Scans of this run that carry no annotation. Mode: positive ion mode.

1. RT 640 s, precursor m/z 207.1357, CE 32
ProductMz: 80.9484; 84.9598; 90.9480; 99.0802; 100.9912; 116.9850; 125.0247; 128.9570; 128.9866; 145.9651; 146.9682; 146.9962; 157.9681; 160.9466; 161.0140; 164.9784; 165.0084; 174.9931; 177.9577; 178.9570; 192.9698; 207.1375
I: 10; 55; 10; 31; 13; 10; 18; 39; 11; 22; 69; 41; 10; 33; 13; 24; 17; 29; 12; 78; 77; 100

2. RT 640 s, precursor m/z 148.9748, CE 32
ProductMz: 67.5663; 84.9598
I: 9; 100

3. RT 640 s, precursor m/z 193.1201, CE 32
ProductMz: 56.9424; 56.9652; 72.9373; 84.9598; 90.9479; 102.9475; 104.9635; 115.0068; 116.9624; 118.9434; 128.9566; 132.9575; 133.0171; 146.9675; 147.9658; 150.9694; 160.9525; 161.0122; 164.9799; 178.9653; 179.0228; 193.1227
I: 8; 9; 22; 100; 14; 6; 8; 15; 28; 7; 9; 41; 31; 19; 7; 10; 21; 90; 11; 15; 34; 17

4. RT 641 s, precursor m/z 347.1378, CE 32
ProductMz: 155.0395; 157.0543; 163.9521; 173.0498; 175.0642; 188.9185; 193.0759; 203.0599; 206.9297; 301.1325; 322.3560; 333.8543
I: 28; 26; 13; 48; 100; 18; 19; 50; 18; 25; 13; 17

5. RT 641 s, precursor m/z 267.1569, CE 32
ProductMz: 72.9355; 84.9598; 95.0863; 165.0549; 207.1004; 211.0605; 224.9386; 235.1342
I: 26; 47; 22; 100; 48; 64; 21; 37

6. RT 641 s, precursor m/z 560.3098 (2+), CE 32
ProductMz: 339.5224; 560.3107; 919.9139; 1010.5466; 1097.6383
I: 4; 100; 5; 5; 7

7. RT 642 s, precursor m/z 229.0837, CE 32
ProductMz: 84.9609; 152.9318; 166.9480; 168.9263; 169.9271; 182.9451; 186.9334; 187.9377; 196.9226; 196.9546; 200.9516; 201.0417; 203.9406; 204.9425; 210.9751; 214.9676; 215.0607; 218.8730
I: 34; 45; 47; 47; 55; 82; 63; 29; 38; 100; 46; 23; 34; 69; 20; 64; 34; 33

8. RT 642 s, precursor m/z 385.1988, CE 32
ProductMz: 99.0263; 385.1987
I: 1; 100

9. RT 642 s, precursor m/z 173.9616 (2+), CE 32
ProductMz: 81.9448; 102.9477; 114.9650; 116.9665; 117.9669; 127.9555; 130.9819; 131.9823; 142.0039; 145.9690; 145.9980; 157.9986; 159.0133; 160.0143; 177.9560
I: 3; 2; 4; 4; 5; 2; 3; 6; 5; 5; 4; 6; 12; 100; 3

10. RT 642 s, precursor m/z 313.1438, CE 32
ProductMz: 51.0739; 84.9600; 91.0544; 133.1008; 149.0244; 265.0219; 279.1163; 281.0506; 283.0307; 295.2071; 296.9526; 297.0477; 299.0617
I: 3; 3; 40; 3; 16; 6; 3; 22; 16; 5; 6; 4; 100

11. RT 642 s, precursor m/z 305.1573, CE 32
ProductMz: 51.9402; 67.9344; 132.9592; 201.8662; 202.8726; 203.8785; 208.8826; 216.8883; 218.8684; 219.8731; 220.8843; 221.8826; 230.8681; 234.8976; 259.0363; 259.0888; 272.9471; 276.8510; 290.9637; 291.9413; 305.1575
I: 6; 10; 3; 9; 26; 8; 5; 8; 55; 11; 41; 4; 6; 6; 6; 9; 4; 6; 6; 6; 100

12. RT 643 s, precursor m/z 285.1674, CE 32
ProductMz: 84.9597; 193.9317; 238.8727; 256.8849; 258.8772; 271.0866
I: 100; 16; 47; 47; 32; 14

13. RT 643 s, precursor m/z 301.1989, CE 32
ProductMz: 84.9595; 173.0493; 175.0437; 193.0538; 253.8687; 254.8449; 256.8440; 272.8539; 273.8585; 287.8628; 301.1997
I: 7; 10; 11; 7; 6; 10; 4; 11; 4; 10; 100

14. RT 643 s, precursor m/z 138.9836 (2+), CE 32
ProductMz: 62.0342; 84.8942; 98.7445; 264.7384
I: 87; 100; 66; 79

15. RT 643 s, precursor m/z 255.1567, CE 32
ProductMz: 60.0512; 80.9480; 84.9595; 139.0728; 168.9248; 173.1324; 196.9196; 196.9574; 198.9275; 203.9400; 209.0143; 211.0298; 212.9440; 214.9286; 223.0635; 225.0414; 227.0204; 240.9393; 241.0347; 241.9493
I: 13; 26; 100; 57; 19; 17; 54; 16; 21; 17; 18; 31; 23; 25; 31; 30; 43; 89; 72; 16

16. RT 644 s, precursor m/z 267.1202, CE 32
ProductMz: 76.9404; 84.9597; 262.0043
I: 47; 100; 46

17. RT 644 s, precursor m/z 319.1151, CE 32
ProductMz: 51.9403; 67.9347; 84.9597; 118.9434; 201.8639; 202.8741; 203.8775; 217.8565; 218.8696; 219.8740; 220.8834; 221.8832; 230.8688; 234.9029; 259.0876; 304.9406; 319.1130
I: 4; 5; 3; 3; 5; 23; 6; 4; 29; 7; 31; 5; 3; 3; 4; 8; 100

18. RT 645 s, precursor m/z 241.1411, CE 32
ProductMz: 84.9601; 99.0811; 105.0339; 121.1021; 127.0745; 145.1021; 182.9425; 183.9123; 185.9286; 191.1057; 196.9199; 201.9226; 203.9399; 208.9861; 209.1155; 213.9244; 219.9354; 227.0267; 227.9369; 229.0002; 229.9185; 241.1431
I: 11; 7; 18; 6; 5; 6; 7; 100; 9; 6; 9; 32; 9; 8; 63; 5; 7; 17; 30; 22; 11; 54

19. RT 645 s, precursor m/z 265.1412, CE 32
ProductMz: 82.0096; 84.9599; 106.1213; 146.9745; 188.9692; 190.9859; 202.9878; 219.9003; 220.9947; 227.9519; 232.9987; 237.9101; 239.0932; 251.0060; 265.1376
I: 8; 24; 7; 9; 11; 11; 25; 12; 41; 17; 26; 30; 12; 25; 100

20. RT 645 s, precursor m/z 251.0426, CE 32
ProductMz: 80.9481; 84.9599; 98.9841; 99.0813; 118.9430; 143.0002; 161.0115; 167.0863; 170.9602; 173.0117; 188.9685; 191.9176; 192.9659; 206.9795; 218.9784; 219.0133; 220.9973; 236.9917
I: 10; 17; 18; 9; 8; 8; 20; 8; 10; 31; 45; 8; 10; 100; 47; 9; 18; 56

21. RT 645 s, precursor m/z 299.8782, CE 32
ProductMz: 84.9600; 105.9343; 133.0649; 141.0914; 195.8787; 197.8912; 211.1344; 215.9058; 254.0258; 254.8445; 255.8634; 271.8574; 272.8564; 282.0475; 285.8601
I: 36; 23; 66; 87; 23; 39; 61; 20; 29; 28; 70; 21; 31; 28; 100

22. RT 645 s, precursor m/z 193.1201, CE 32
ProductMz: 56.9426; 56.9652; 72.9372; 84.9598; 90.9478; 102.9706; 104.9632; 115.0067; 116.9628; 128.9569; 132.9574; 133.0173; 146.9679; 147.9654; 150.9684; 151.0281; 160.9524; 161.0121; 164.9794; 178.9644; 179.0231; 193.1224
I: 8; 11; 26; 100; 17; 6; 8; 15; 27; 10; 43; 31; 25; 7; 10; 7; 22; 97; 12; 18; 36; 17

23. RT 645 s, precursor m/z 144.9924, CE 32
ProductMz: 71.9518; 84.9598; 86.9426; 98.9870; 99.0439; 100.9580; 102.9705; 116.9976; 117.0699; 120.9798
I: 2; 100; 3; 8; 4; 3; 10; 4; 3; 2

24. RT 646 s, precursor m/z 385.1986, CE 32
ProductMz: 67.9910; 80.9475; 100.1138; 385.1966
I: 20; 22; 16; 100

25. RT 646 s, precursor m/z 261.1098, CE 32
ProductMz: 84.9587; 95.9086; 133.0190; 135.0114; 139.0708; 153.0216; 168.9213; 169.9224; 185.9250; 186.9281; 201.0419; 203.9351; 204.0077; 214.9559; 215.0597; 219.0519; 229.0717; 232.9622; 246.9095; 247.0478; 261.1116
I: 4; 1; 1; 4; 1; 4; 2; 2; 1; 2; 2; 2; 1; 3; 1; 1; 1; 1; 1; 1; 100

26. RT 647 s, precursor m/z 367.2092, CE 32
ProductMz: 147.5091; 367.2098
I: 1; 100

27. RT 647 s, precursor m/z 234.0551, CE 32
ProductMz: 55.9346; 72.9380; 84.9596; 90.9481; 102.9477; 106.1468; 144.9579; 145.0487; 156.0414; 173.0480; 174.0531; 201.0435; 202.0475; 220.0312
I: 38; 26; 34; 36; 22; 17; 15; 93; 22; 21; 61; 24; 100; 28

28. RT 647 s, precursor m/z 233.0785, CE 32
ProductMz: 56.9654; 84.9598; 99.0807; 100.9913; 102.9704; 115.0066; 127.0076; 155.0381; 156.9915; 171.0055; 173.0144; 173.0487; 175.0010; 183.0347; 187.0027; 189.0170; 191.0594; 201.0455; 205.0119; 205.0735; 219.0215; 233.0747
I: 5; 21; 10; 9; 3; 2; 4; 26; 5; 7; 3; 77; 6; 7; 6; 14; 14; 100; 20; 2; 37; 15

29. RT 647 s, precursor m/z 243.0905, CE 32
ProductMz: 84.9597; 99.0808; 166.9455; 181.9170; 183.9124; 184.9110; 196.9221; 196.9567; 199.0615; 201.9245; 202.8740; 202.9237; 210.9362; 211.0628; 211.9188; 214.9310; 218.8718; 220.8855; 228.9179; 228.9518; 228.9959; 229.0748
I: 15; 5; 6; 6; 13; 22; 25; 8; 7; 6; 13; 11; 13; 30; 5; 11; 7; 23; 10; 8; 7; 100

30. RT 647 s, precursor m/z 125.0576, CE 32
ProductMz: 62.9358; 69.0331; 78.9313; 78.9971; 80.0486; 83.0484; 92.9015; 92.9490; 93.0128; 95.9330; 96.9410; 97.0079; 97.0400; 107.0297; 107.0856; 108.0433; 108.9412; 110.9124; 110.9567; 111.0234; 111.9653; 125.0593
I: 5; 3; 3; 8; 3; 3; 45; 9; 18; 6; 4; 12; 3; 4; 4; 4; 29; 7; 18; 100; 3; 10

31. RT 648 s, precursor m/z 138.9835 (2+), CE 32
ProductMz: 52.5074; 56.0169; 58.3492; 60.1081; 65.8441; 69.6152; 70.3981; 70.8711; 77.4540; 89.0292; 106.3613; 108.7594; 108.9242; 113.5397; 119.5784; 128.7002; 146.1428; 147.2261; 150.7782; 174.2898; 203.6464; 206.9658
I: 100; 80; 78; 89; 83; 80; 87; 79; 78; 96; 81; 85; 81; 81; 91; 91; 80; 88; 82; 91; 86; 88

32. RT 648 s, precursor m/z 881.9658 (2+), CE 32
ProductMz: 129.1023; 143.1177; 171.1120; 215.1010; 225.1258; 232.1283; 241.0838; 255.1477; 259.0953; 473.3027; 500.2625; 617.3461; 799.3889; 817.4646; 964.5292; 1531.7997; 1532.7266
I: 89; 100; 45; 27; 22; 37; 46; 23; 49; 23; 18; 27; 21; 23; 37; 28; 22

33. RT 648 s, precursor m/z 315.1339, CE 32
ProductMz: 85.0284; 86.0306; 136.0750; 138.0560; 144.0796; 174.0901; 188.0698; 191.0793; 208.8834; 228.8719; 231.1097; 243.1089; 269.1124; 283.0402; 287.1331; 297.1210; 300.1080; 301.0623; 315.1299
I: 19; 5; 3; 3; 2; 3; 3; 3; 3; 2; 2; 6; 2; 3; 8; 3; 5; 12; 100

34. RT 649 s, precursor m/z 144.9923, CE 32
ProductMz: 56.9651; 71.9523; 84.9598; 98.9868; 99.0440; 100.9588; 102.9699; 116.9989
I: 3; 2; 100; 9; 3; 3; 7; 5

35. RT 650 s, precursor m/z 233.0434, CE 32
ProductMz: 56.9651; 84.9598; 99.0803; 100.9907; 115.0062; 127.0073; 155.0378; 156.9918; 171.0059; 173.0141; 173.0486; 175.0022; 183.0334; 187.0008; 187.0648; 189.0164; 191.0588; 201.0453; 205.0109; 205.0759; 219.0211; 219.0646
I: 7; 20; 9; 9; 3; 5; 27; 4; 6; 3; 81; 6; 6; 8; 3; 13; 18; 100; 19; 3; 34; 4

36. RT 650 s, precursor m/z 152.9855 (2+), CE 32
ProductMz: 84.9599; 88.9083; 88.9527; 91.9403; 92.9481; 93.0130; 93.0700; 95.0856; 97.0649; 104.9483; 106.9637; 107.0859; 109.1014; 111.0235; 116.9465; 118.9643; 120.9794; 121.0068; 125.0392; 134.9588; 135.1163; 139.0551
I: 20; 6; 100; 9; 4; 7; 5; 7; 21; 45; 54; 7; 10; 18; 7; 5; 9; 7; 38; 4; 11; 8

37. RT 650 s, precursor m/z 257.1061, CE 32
ProductMz: 56.9657; 80.9482; 84.9595; 168.9282; 182.9099; 186.9391; 196.9213; 197.0491; 198.9039; 200.9211; 210.9484; 214.9337; 215.0592; 216.9148; 224.9206; 225.0400; 225.0844; 229.0036; 229.1171; 234.9244; 242.9287; 243.0960
I: 5; 9; 37; 9; 11; 10; 6; 10; 8; 11; 10; 9; 22; 18; 20; 5; 7; 6; 9; 9; 100; 28

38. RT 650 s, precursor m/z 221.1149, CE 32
ProductMz: 84.9596; 90.9766; 99.0808; 118.9795; 144.9956; 146.9746; 158.9965; 160.9872; 161.0122; 161.0966; 161.1312; 163.0067; 175.0059; 179.0238; 189.0050; 207.0135; 221.1151
I: 18; 9; 4; 6; 8; 3; 3; 5; 9; 3; 4; 20; 17; 4; 4; 6; 100

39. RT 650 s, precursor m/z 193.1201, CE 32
ProductMz: 56.9425; 56.9651; 72.9372; 84.9598; 90.9477; 102.9704; 104.9641; 115.0065; 116.9626; 118.9431; 128.9566; 132.9574; 133.0175; 146.9676; 147.9666; 150.9691; 160.9531; 161.0121; 164.9793; 178.9649; 179.0227; 193.1240
I: 8; 9; 26; 100; 14; 6; 8; 13; 27; 7; 9; 41; 28; 21; 8; 10; 18; 96; 10; 17; 36; 12

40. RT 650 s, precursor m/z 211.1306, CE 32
ProductMz: 80.9485; 84.9598; 92.9482; 102.9691; 104.9846; 118.9636; 123.0416; 127.9570; 132.9796; 134.9957; 145.9681; 150.9915; 151.1120; 153.0074; 159.9843; 163.0007; 177.9933; 178.9851; 179.1066; 196.9216; 196.9635; 211.1344
I: 7; 11; 8; 12; 25; 7; 8; 14; 51; 27; 21; 11; 7; 12; 16; 29; 15; 36; 10; 28; 9; 100

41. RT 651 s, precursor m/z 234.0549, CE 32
ProductMz: 55.9348; 72.9369; 84.9602; 90.9479; 118.9420; 145.0498; 147.9839; 158.9748; 172.0055; 173.0495; 174.0526; 192.0616; 201.0437; 202.0498; 220.0312
I: 49; 31; 50; 40; 30; 100; 24; 32; 20; 36; 80; 22; 22; 91; 61

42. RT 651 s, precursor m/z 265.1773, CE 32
ProductMz: 84.9593; 146.9752; 202.9853; 207.1358; 208.8831; 219.8995; 220.9510; 220.9934; 227.9509; 232.9952; 234.9604; 237.9095; 251.0055; 265.1781
I: 33; 8; 32; 62; 11; 12; 7; 37; 10; 13; 11; 31; 13; 100

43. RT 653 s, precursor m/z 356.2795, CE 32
ProductMz: 58.0655; 81.0698; 84.0804; 86.0964; 95.0864; 101.9385; 123.1171; 140.1439; 217.1429; 227.8440; 267.1317; 273.8284; 308.1331; 341.7922; 356.2827
I: 45; 5; 4; 4; 2; 2; 16; 9; 3; 2; 2; 2; 2; 2; 100

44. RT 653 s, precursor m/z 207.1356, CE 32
ProductMz: 80.9479; 84.9600; 90.9476; 99.0802; 100.9912; 116.9846; 128.9567; 128.9854; 145.9632; 146.9674; 146.9960; 157.9676; 160.9467; 161.0126; 164.9780; 165.0078; 174.9908; 177.9562; 178.9573; 191.9733; 192.9698; 207.1369
I: 15; 69; 20; 39; 16; 17; 49; 19; 22; 88; 52; 14; 36; 16; 32; 17; 26; 18; 100; 14; 88; 86

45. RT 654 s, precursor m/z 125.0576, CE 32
ProductMz: 61.9278; 62.9361; 69.0333; 78.9307; 78.9973; 79.0546; 80.0502; 92.9016; 92.9495; 93.0128; 95.9334; 96.9412; 97.0083; 104.9481; 107.0291; 107.0857; 108.0449; 108.9414; 110.9132; 110.9568; 111.0235; 125.0583
I: 4; 5; 4; 3; 6; 3; 3; 46; 12; 21; 5; 4; 13; 4; 4; 4; 4; 33; 7; 23; 100; 9

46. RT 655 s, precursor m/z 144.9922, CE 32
ProductMz: 84.9598; 98.9866; 99.0441; 100.9582; 102.9704; 116.9979; 117.0396
I: 100; 7; 3; 4; 8; 6; 2

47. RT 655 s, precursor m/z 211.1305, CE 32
ProductMz: 80.9477; 84.9602; 92.9484; 102.9689; 104.9849; 118.9637; 127.9572; 132.9796; 134.9957; 136.9747; 145.9673; 150.9902; 153.0063; 159.9828; 163.0020; 163.9772; 166.9468; 168.9234; 177.9926; 178.9844; 196.9210; 196.9683
I: 18; 22; 19; 15; 51; 22; 31; 100; 42; 15; 47; 13; 20; 32; 59; 14; 15; 13; 27; 74; 47; 13

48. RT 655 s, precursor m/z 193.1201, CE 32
ProductMz: 56.9427; 56.9651; 72.9372; 84.9598; 90.9479; 102.9485; 102.9701; 104.9635; 115.0068; 116.9627; 128.9570; 132.9575; 133.0173; 146.9674; 147.9650; 150.9688; 151.0269; 160.9521; 161.0121; 164.9795; 178.9649; 179.0231
I: 7; 9; 22; 100; 16; 7; 8; 8; 13; 22; 9; 38; 31; 19; 7; 10; 9; 16; 93; 13; 18; 41

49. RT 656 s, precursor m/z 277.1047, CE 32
ProductMz: 67.0549; 72.9378; 84.9603; 104.9663; 109.1019; 150.9137; 159.0131; 190.8744; 191.8807; 201.0451; 206.8713; 208.8849; 218.8690; 224.8818; 230.9179; 235.1697; 236.8809; 244.9190; 245.1076; 262.9356; 262.9843; 277.1069
I: 5; 13; 18; 5; 5; 5; 5; 19; 10; 5; 8; 44; 13; 7; 7; 25; 13; 6; 5; 24; 6; 100

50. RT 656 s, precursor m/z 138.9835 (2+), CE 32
ProductMz: 72.1799; 113.9613; 121.0448
I: 83; 88; 100

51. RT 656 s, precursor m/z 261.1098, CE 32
ProductMz: 84.9599; 102.9493; 133.0186; 135.0134; 153.0246; 155.8529; 168.9220; 169.9250; 186.9278; 201.0431; 203.8830; 203.9380; 204.9387; 214.9611; 220.8885; 232.9689; 247.0458
I: 55; 25; 41; 100; 80; 22; 32; 63; 31; 61; 27; 41; 50; 80; 36; 46; 63

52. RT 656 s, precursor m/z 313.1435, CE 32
ProductMz: 91.0545; 95.0865; 149.0240; 264.7855; 265.0196; 281.0513; 283.0301; 296.9548; 297.0477; 299.0616; 306.3253
I: 31; 3; 16; 3; 6; 22; 13; 4; 6; 100; 3

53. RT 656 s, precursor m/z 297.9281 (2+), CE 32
ProductMz: 58.9179; 61.5222; 84.9595; 95.0857; 203.8655; 253.8652; 265.0196; 271.8771; 281.0507; 282.0519; 283.0305; 283.9136; 284.0284; 300.0622
I: 4; 5; 11; 5; 13; 54; 5; 11; 17; 18; 16; 18; 27; 100

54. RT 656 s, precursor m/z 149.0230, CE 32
ProductMz: 69.8291; 84.9597; 121.0300; 149.0227
I: 8; 100; 8; 38

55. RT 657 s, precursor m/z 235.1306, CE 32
ProductMz: 58.9611; 84.9596; 152.9483; 163.0295; 170.9583; 179.1082; 189.0446; 189.0918; 203.0593; 207.0534; 235.1319
I: 8; 21; 7; 12; 8; 11; 16; 14; 11; 28; 100

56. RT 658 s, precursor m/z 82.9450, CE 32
ProductMz: 55.0546; 56.0499; 82.9451
I: 100; 19; 8

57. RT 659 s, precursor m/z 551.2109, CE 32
ProductMz: 375.1772; 551.2123
I: 100; 4

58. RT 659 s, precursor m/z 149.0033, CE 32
ProductMz: 53.4680; 61.2168; 84.9598; 102.4517
I: 10; 9; 100; 9

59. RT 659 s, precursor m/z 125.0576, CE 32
ProductMz: 62.9358; 69.0337; 74.9306; 77.0184; 78.9974; 81.0707; 90.0478; 92.9011; 92.9492; 93.0126; 93.9553; 95.9336; 96.9418; 97.0080; 97.0288; 97.0635; 108.9412; 110.9130; 110.9571; 111.0234; 125.0594
I: 5; 3; 4; 4; 7; 3; 3; 47; 10; 19; 2; 5; 6; 12; 3; 3; 29; 5; 25; 100; 12

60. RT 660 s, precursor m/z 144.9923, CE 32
ProductMz: 56.9650; 84.9598; 98.9867; 99.0443; 100.9585; 102.9704; 116.9972
I: 2; 100; 8; 3; 3; 9; 4

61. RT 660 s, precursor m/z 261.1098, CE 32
ProductMz: 84.9592; 135.0122; 153.0228; 169.9243; 201.0425; 214.9595; 215.0858; 232.9679; 261.1093
I: 1; 1; 1; 1; 1; 1; 1; 1; 100

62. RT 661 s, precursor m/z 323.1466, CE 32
ProductMz: 72.9373; 80.9480; 84.9377; 102.9475; 160.9921; 179.0016; 190.8728; 197.0117; 202.8742; 206.8686; 208.8840; 215.0237; 218.8679; 220.8846; 224.8789; 230.8699; 248.8780; 276.8704; 277.0975; 290.9228; 295.0844; 308.9379
I: 19; 10; 22; 10; 16; 58; 38; 46; 19; 26; 100; 13; 83; 28; 13; 13; 16; 15; 14; 15; 43; 75

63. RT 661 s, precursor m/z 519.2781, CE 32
ProductMz: 56.5949; 78.7481; 80.9480; 345.5924; 519.2767
I: 6; 7; 8; 8; 100

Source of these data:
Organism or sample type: Homo sapiens
Mass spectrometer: Thermo Q Exactive HF-X Orbitrap
Run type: standard
Material: NIST SRM 1950 blood plasma
Run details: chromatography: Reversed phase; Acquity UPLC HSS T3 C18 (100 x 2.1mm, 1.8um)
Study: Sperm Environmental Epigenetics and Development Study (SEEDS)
